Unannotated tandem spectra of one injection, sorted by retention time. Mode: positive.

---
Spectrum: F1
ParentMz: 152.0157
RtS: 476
Mz: [94.0589, 94.9861, 97.0091, 98.0064, 98.1351, 106.9907, 108.1110, 112.0368, 119.0312, 121.0463, 123.0848, 125.0026, 130.0645, 152.0187]
i: [187, 223, 892, 410, 115, 302, 130, 302, 324, 166, 360, 741, 266, 1000]

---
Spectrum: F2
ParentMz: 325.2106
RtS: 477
Mz: [99.0543, 103.0470, 105.0692, 107.0877, 111.0622, 117.0633, 131.0885, 148.0988, 249.0970, 266.1294, 267.1480, 295.1644, 309.1348, 323.1437]
i: [39, 52, 59, 50, 41, 68, 40, 43, 43, 199, 37, 1000, 36, 86]

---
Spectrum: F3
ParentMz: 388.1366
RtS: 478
Mz: [91.0508, 103.0502, 108.0457, 126.0523, 130.0796, 254.1251, 273.0474, 280.0723, 281.0956, 282.0745, 369.1560, 372.1140, 386.1813, 388.1408]
i: [53, 22, 145, 27, 22, 25, 19, 30, 19, 19, 38, 38, 67, 1000]

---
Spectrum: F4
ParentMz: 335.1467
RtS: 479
Mz: [123.0710, 126.0472, 130.0644, 288.0911, 290.0592, 300.1689, 302.1548, 313.1102, 315.1330, 316.1457, 318.1143, 318.2855, 333.1519, 335.1479]
i: [38, 26, 63, 26, 30, 77, 28, 34, 29, 28, 65, 25, 52, 1000]

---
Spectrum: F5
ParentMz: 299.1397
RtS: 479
Mz: [106.0644, 128.0444, 130.0635, 131.0601, 132.0385, 146.0578, 267.1156, 268.1248, 269.1270, 272.1343, 281.1264, 282.1235, 283.1178, 297.1462]
i: [54, 67, 462, 83, 170, 74, 350, 64, 45, 95, 57, 1000, 308, 77]

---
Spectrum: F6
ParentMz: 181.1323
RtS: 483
Mz: [93.0454, 94.0547, 95.0539, 103.0538, 104.0483, 107.0632, 108.0784, 120.0549, 121.0681, 135.1019, 136.1069, 137.1077, 152.1130, 163.1174]
i: [171, 224, 268, 463, 171, 248, 147, 198, 1000, 164, 188, 198, 231, 193]

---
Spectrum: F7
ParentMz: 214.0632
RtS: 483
Mz: [91.0253, 94.0601, 99.0596, 104.0463, 111.0242, 115.0538, 116.0615, 118.0379, 119.0948, 120.0652, 122.0563, 123.0652, 131.0612, 136.0477]
i: [82, 83, 72, 71, 45, 101, 70, 1000, 55, 154, 47, 65, 80, 529]

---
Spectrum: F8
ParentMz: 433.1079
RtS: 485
Mz: [120.0751, 283.0518, 284.0650, 286.0966, 313.0723, 355.0678, 397.0965, 414.1574, 415.1322, 416.1036, 417.1345, 430.3344, 431.1743, 431.3307]
i: [287, 608, 299, 265, 1000, 435, 833, 395, 549, 281, 349, 349, 605, 768]

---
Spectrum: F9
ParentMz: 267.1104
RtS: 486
Mz: [90.0413, 98.9790, 103.0524, 109.0058, 110.0692, 116.0690, 122.0596, 123.0875, 130.0556, 167.0490, 169.0686, 250.0859, 251.0991, 265.1462]
i: [378, 396, 1000, 585, 640, 441, 405, 423, 541, 423, 432, 532, 703, 811]

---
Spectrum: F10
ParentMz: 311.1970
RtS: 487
Mz: [103.0533, 105.0636, 123.0666, 129.0550, 130.0623, 134.0634, 147.1121, 264.0793, 266.1246, 278.0851, 281.0811, 294.1153, 295.1195, 309.1367]
i: [258, 301, 281, 270, 457, 371, 352, 297, 266, 336, 383, 797, 277, 1000]

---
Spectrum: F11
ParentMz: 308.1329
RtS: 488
Mz: [105.0645, 109.0462, 122.0685, 130.0624, 131.0679, 144.0609, 158.0501, 261.1190, 262.1295, 278.1126, 291.0909, 293.0768, 306.1572, 308.1306]
i: [100, 95, 103, 578, 322, 103, 119, 93, 93, 134, 231, 307, 156, 1000]

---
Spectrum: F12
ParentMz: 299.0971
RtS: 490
Mz: [103.0531, 111.0898, 115.0532, 132.1074, 169.0728, 253.0953, 255.1122, 267.1108, 268.1162, 269.1272, 281.1096, 282.1229, 283.1121, 297.1419]
i: [23, 23, 52, 28, 26, 58, 34, 1000, 179, 26, 37, 58, 71, 49]

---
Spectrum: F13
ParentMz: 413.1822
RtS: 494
Mz: [115.0546, 264.0981, 289.1455, 324.1168, 342.0988, 347.1031, 351.1830, 365.1364, 381.1495, 394.1836, 395.1207, 397.1432, 411.2241, 413.1837]
i: [135, 206, 159, 202, 161, 172, 180, 165, 479, 182, 346, 142, 341, 1000]

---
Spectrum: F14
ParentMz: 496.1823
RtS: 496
Mz: [147.0891, 276.0972, 278.0650, 284.0814, 296.0799, 311.0803, 312.1275, 364.1449, 365.1643, 428.1248, 446.1957, 478.2259, 494.2305, 496.1824]
i: [113, 138, 133, 99, 775, 85, 205, 622, 234, 92, 94, 85, 237, 1000]

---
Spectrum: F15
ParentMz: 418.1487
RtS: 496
Mz: [98.0579, 110.0583, 114.0944, 138.1313, 211.1387, 283.1117, 286.0939, 302.1040, 303.0900, 344.1533, 356.1409, 402.1560, 416.1623, 416.3921]
i: [309, 358, 413, 235, 286, 112, 112, 1000, 165, 165, 102, 121, 99, 105]

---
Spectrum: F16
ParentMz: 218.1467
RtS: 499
Mz: [91.0437, 92.0175, 105.0637, 106.0395, 107.0439, 108.0527, 117.0547, 120.0410, 123.0648, 133.0470, 134.0528, 150.0776, 151.0746, 162.0766]
i: [33, 46, 43, 1000, 46, 506, 35, 31, 314, 781, 48, 956, 148, 340]

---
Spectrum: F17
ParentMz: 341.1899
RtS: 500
Mz: [95.0732, 103.0469, 110.0797, 115.0516, 118.0656, 130.0590, 153.0988, 264.1219, 308.1039, 312.1122, 322.1766, 323.1568, 324.1115, 339.1620]
i: [318, 377, 310, 427, 285, 297, 276, 289, 310, 314, 423, 372, 259, 1000]

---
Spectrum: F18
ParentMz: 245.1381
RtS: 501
Mz: [91.0500, 97.0400, 98.0540, 103.0520, 104.0571, 105.0673, 112.0255, 120.0788, 121.0831, 125.0672, 126.0710, 137.0679, 153.0662, 154.0732]
i: [50, 39, 218, 489, 54, 45, 44, 1000, 102, 56, 27, 35, 49, 153]

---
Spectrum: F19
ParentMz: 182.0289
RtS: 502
Mz: [95.0538, 108.0769, 109.0061, 110.0049, 111.0099, 112.0142, 113.0190, 115.0591, 121.0715, 137.1075, 138.1098, 154.0688, 163.1242, 164.0123]
i: [126, 81, 75, 1000, 213, 93, 85, 199, 346, 193, 134, 143, 75, 90]

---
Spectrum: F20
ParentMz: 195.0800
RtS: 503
Mz: [96.0523, 104.0409, 105.0660, 107.0449, 108.0693, 109.0641, 116.0635, 119.0611, 124.0689, 128.0499, 137.1059, 140.0611, 151.0845, 152.1089]
i: [479, 345, 352, 275, 1000, 324, 324, 324, 268, 423, 275, 275, 303, 303]

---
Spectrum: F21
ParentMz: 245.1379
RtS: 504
Mz: [91.0511, 97.0423, 98.0540, 103.0521, 104.0562, 105.0658, 112.0268, 120.0791, 121.0823, 125.0689, 131.0477, 137.0683, 153.0653, 154.0741]
i: [37, 29, 179, 528, 54, 38, 40, 1000, 101, 52, 41, 56, 49, 190]

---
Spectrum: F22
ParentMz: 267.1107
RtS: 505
Mz: [91.0506, 98.9559, 105.0446, 108.0747, 111.0855, 115.0560, 119.0620, 122.0792, 123.0859, 131.0615, 144.0452, 145.0731, 249.1015, 265.1078]
i: [374, 424, 374, 525, 505, 445, 495, 596, 536, 980, 929, 414, 374, 1000]

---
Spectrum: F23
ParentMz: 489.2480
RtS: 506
Mz: [98.0569, 103.0517, 105.0706, 112.0239, 120.0786, 121.0830, 125.0693, 130.0479, 131.0460, 153.0715, 154.0745, 172.1141, 245.1296, 246.1297]
i: [102, 95, 35, 40, 1000, 62, 39, 22, 51, 26, 302, 30, 186, 44]

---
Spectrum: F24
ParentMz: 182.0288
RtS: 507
Mz: [94.9936, 104.0420, 109.0080, 110.0128, 113.0337, 120.0486, 121.0582, 122.0605, 128.0493, 130.0318, 135.0918, 136.0177, 140.0482, 164.0261]
i: [513, 292, 1000, 487, 266, 935, 393, 244, 325, 188, 253, 347, 276, 341]

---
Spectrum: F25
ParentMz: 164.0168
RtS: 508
Mz: [93.0482, 94.0310, 100.0178, 102.0350, 103.0501, 104.0449, 105.0689, 106.0715, 107.0281, 109.0793, 112.0286, 116.0610, 129.0486, 130.0766]
i: [281, 84, 88, 116, 275, 166, 1000, 331, 106, 116, 125, 116, 116, 112]

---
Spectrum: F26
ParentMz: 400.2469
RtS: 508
Mz: [103.0443, 105.0705, 121.0632, 264.0683, 279.1848, 282.1457, 308.0890, 327.1117, 338.2409, 367.1148, 381.1715, 384.1276, 398.2038, 400.2492]
i: [49, 34, 57, 36, 45, 36, 44, 44, 62, 39, 38, 73, 68, 1000]

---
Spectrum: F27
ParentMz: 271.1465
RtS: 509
Mz: [92.0470, 100.0749, 103.0499, 104.0533, 106.0589, 107.0570, 108.0855, 109.0773, 115.0534, 130.0640, 149.1135, 252.0585, 254.1288, 269.1183]
i: [460, 319, 797, 1000, 307, 669, 484, 331, 301, 411, 307, 356, 356, 435]

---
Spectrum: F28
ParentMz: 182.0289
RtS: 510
Mz: [94.9916, 96.0048, 97.0052, 104.0466, 109.0110, 110.0059, 115.0459, 120.0412, 122.0158, 124.0203, 126.0367, 136.0170, 164.0119, 165.0161]
i: [371, 139, 294, 139, 397, 420, 119, 566, 128, 377, 130, 274, 1000, 150]

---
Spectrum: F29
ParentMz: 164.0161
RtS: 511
Mz: [91.0572, 93.0527, 94.0647, 103.0387, 104.0537, 105.0686, 106.0829, 108.0441, 109.0467, 112.0347, 113.9396, 122.0903, 123.0634, 135.0830]
i: [110, 125, 135, 113, 343, 1000, 223, 113, 138, 104, 83, 183, 83, 86]

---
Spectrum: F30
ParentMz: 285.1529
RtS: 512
Mz: [103.0530, 130.0647, 140.0479, 167.0605, 267.1132, 268.1181, 269.1176, 283.1196]
i: [25, 21, 27, 46, 1000, 205, 63, 21]

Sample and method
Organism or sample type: Bacillus subtilis
Instrument: micrOTOF-Q II
Extract: ethyl acetate
Insecticidal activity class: A
Medium: A1 liquid medium
Material: bacterial culture extract
Method: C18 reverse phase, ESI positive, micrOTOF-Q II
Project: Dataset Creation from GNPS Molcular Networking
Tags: Marine, Bacteria
Repository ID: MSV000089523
